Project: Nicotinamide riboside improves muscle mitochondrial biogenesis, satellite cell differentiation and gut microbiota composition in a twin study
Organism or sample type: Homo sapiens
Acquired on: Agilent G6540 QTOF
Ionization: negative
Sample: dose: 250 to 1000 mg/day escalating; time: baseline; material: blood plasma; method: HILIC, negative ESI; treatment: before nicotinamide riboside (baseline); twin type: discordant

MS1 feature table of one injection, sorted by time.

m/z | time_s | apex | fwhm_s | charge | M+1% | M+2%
488.994 | 205 | 1.0e3 | 11 | - | - | -
773.006 | 205 | 9.6e2 | 26 | - | - | -
574.996 | 205 | 9.0e2 | 13 | - | - | -
554.494 | 205 | 8.6e2 | 9 | - | - | -
606.995 | 205 | 8.6e2 | 4 | - | - | -
556.999 | 205 | 8.5e2 | 13 | - | - | -
785.003 | 205 | 8.4e2 | 7 | - | - | -
436.997 | 205 | 1.2e3 | 7 | - | - | -
561.001 | 205 | 1.2e3 | 9 | - | - | -
414.996 | 205 | 1.2e3 | 24 | - | - | -
547.000 | 205 | 1.2e3 | 14 | - | - | -
444.992 | 205 | 1.2e3 | 26 | - | - | -
490.997 | 205 | 1.1e3 | 16 | - | - | -
701.005 | 205 | 1.0e3 | 10 | - | - | -
538.999 | 205 | 1.0e3 | 24 | - | - | -
665.000 | 205 | 9.9e2 | 14 | - | - | -
312.991 | 205 | 9.7e2 | 15 | - | - | -
746.999 | 205 | 9.5e2 | 11 | - | - | -
448.995 | 205 | 9.0e2 | 15 | - | - | -
733.000 | 205 | 8.6e2 | 7 | - | - | -
270.988 | 205 | 8.6e2 | 7 | - | - | -
709.010 | 205 | 8.5e2 | 5 | - | - | -
990.104 | 205 | 8.3e2 | 9 | - | - | -
667.004 | 205 | 8.2e2 | 9 | - | - | -
438.997 | 206 | 1.3e3 | 4 | - | - | -
428.997 | 206 | 1.1e3 | 10 | - | - | -
464.997 | 206 | 1.1e3 | 32 | - | - | -
498.998 | 206 | 1.1e3 | 56 | - | - | -
500.997 | 206 | 1.1e3 | 14 | - | - | -
400.994 | 206 | 1.1e3 | 11 | - | - | -
478.999 | 206 | 1.0e3 | 11 | - | - | -
581.001 | 206 | 9.8e2 | 14 | - | - | -
552.991 | 206 | 9.3e2 | 6 | - | - | -
778.999 | 206 | 9.1e2 | 10 | - | - | -
627.000 | 206 | 9.1e2 | 14 | - | - | -
591.000 | 206 | 8.9e2 | 13 | - | - | -
354.993 | 206 | 8.7e2 | 7 | - | - | -
523.001 | 207 | 1.3e3 | 6 | - | - | -
334.995 | 207 | 1.3e3 | 15 | - | - | -
502.999 | 207 | 1.2e3 | 24 | - | - | -
380.995 | 207 | 1.0e3 | 12 | - | - | -
256.989 | 207 | 1.0e3 | 13 | - | - | -
731.003 | 207 | 9.9e2 | 32 | - | - | -
388.995 | 207 | 9.8e2 | 10 | - | - | -
659.005 | 207 | 9.5e2 | 28 | - | - | -
487.003 | 207 | 9.0e2 | 6 | - | - | -
745.001 | 207 | 8.6e2 | 10 | - | - | -
320.998 | 207 | 8.3e2 | 7 | - | - | -
841.010 | 207 | 8.2e2 | 9 | - | - | -
540.998 | 207 | 1.2e3 | 8 | - | - | -
468.994 | 207 | 1.1e3 | 19 | - | - | -
420.996 | 207 | 9.5e2 | 9 | - | - | -
497.002 | 207 | 9.3e2 | 5 | - | - | -
633.000 | 207 | 9.2e2 | 13 | - | - | -
651.002 | 207 | 9.1e2 | 17 | - | - | -
352.996 | 207 | 8.8e2 | 6 | - | - | -
364.996 | 208 | 1.0e3 | 24 | - | - | -
570.998 | 208 | 1.0e3 | 20 | - | - | -
338.994 | 208 | 9.9e2 | 11 | - | - | -
689.001 | 208 | 9.8e2 | 45 | - | - | -
518.994 | 208 | 9.6e2 | 10 | - | - | -
847.011 | 208 | 8.8e2 | 15 | - | - | -
682.998 | 208 | 8.3e2 | 10 | - | - | -
693.005 | 208 | 8.2e2 | 19 | - | - | -
845.004 | 208 | 8.2e2 | 42 | - | - | -
620.998 | 208 | 1.1e3 | 11 | - | - | -
743.003 | 208 | 1.0e3 | 31 | - | - | -
592.995 | 208 | 1.0e3 | 16 | - | - | -
392.989 | 208 | 1.0e3 | 11 | - | - | -
596.999 | 208 | 1.0e3 | 18 | - | - | -
669.000 | 208 | 9.6e2 | 18 | - | - | -
657.005 | 208 | 8.6e2 | 4 | - | - | -
811.005 | 208 | 8.4e2 | 37 | - | - | -
787.004 | 208 | 8.4e2 | 23 | - | - | -
382.998 | 209 | 1.2e3 | 31 | - | - | -
629.002 | 209 | 1.1e3 | 30 | - | - | -
696.999 | 209 | 1.0e3 | 38 | - | - | -
649.000 | 209 | 1.0e3 | 15 | - | - | -
372.998 | 209 | 9.5e2 | 12 | - | - | -
362.990 | 210 | 1.1e3 | 4 | - | - | -
588.995 | 210 | 9.8e2 | 14 | - | - | -
594.999 | 210 | 9.6e2 | 33 | - | - | -
402.990 | 210 | 8.9e2 | 12 | - | - | -
775.006 | 210 | 8.9e2 | 32 | - | - | -
506.989 | 210 | 8.5e2 | 4 | - | - | -
348.993 | 210 | 8.3e2 | 2 | - | - | -
438.996 | 210 | 1.2e3 | 22 | - | - | -
356.998 | 210 | 1.2e3 | 4 | - | - | -
470.996 | 210 | 1.1e3 | 17 | - | - | -
340.999 | 210 | 1.1e3 | 12 | - | - | -
630.996 | 210 | 1.0e3 | 8 | - | - | -
378.999 | 210 | 9.7e2 | 9 | - | - | -
514.991 | 210 | 9.5e2 | 5 | - | - | -
292.989 | 210 | 9.4e2 | 6 | - | - | -
821.005 | 210 | 8.4e2 | 12 | - | - | -
450.991 | 210 | 8.4e2 | 4 | - | - | -
324.992 | 211 | 1.2e3 | 13 | - | - | -
342.988 | 211 | 1.1e3 | 7 | - | - | -
660.998 | 211 | 1.1e3 | 7 | - | - | -
623.001 | 211 | 1.0e3 | 29 | - | - | -
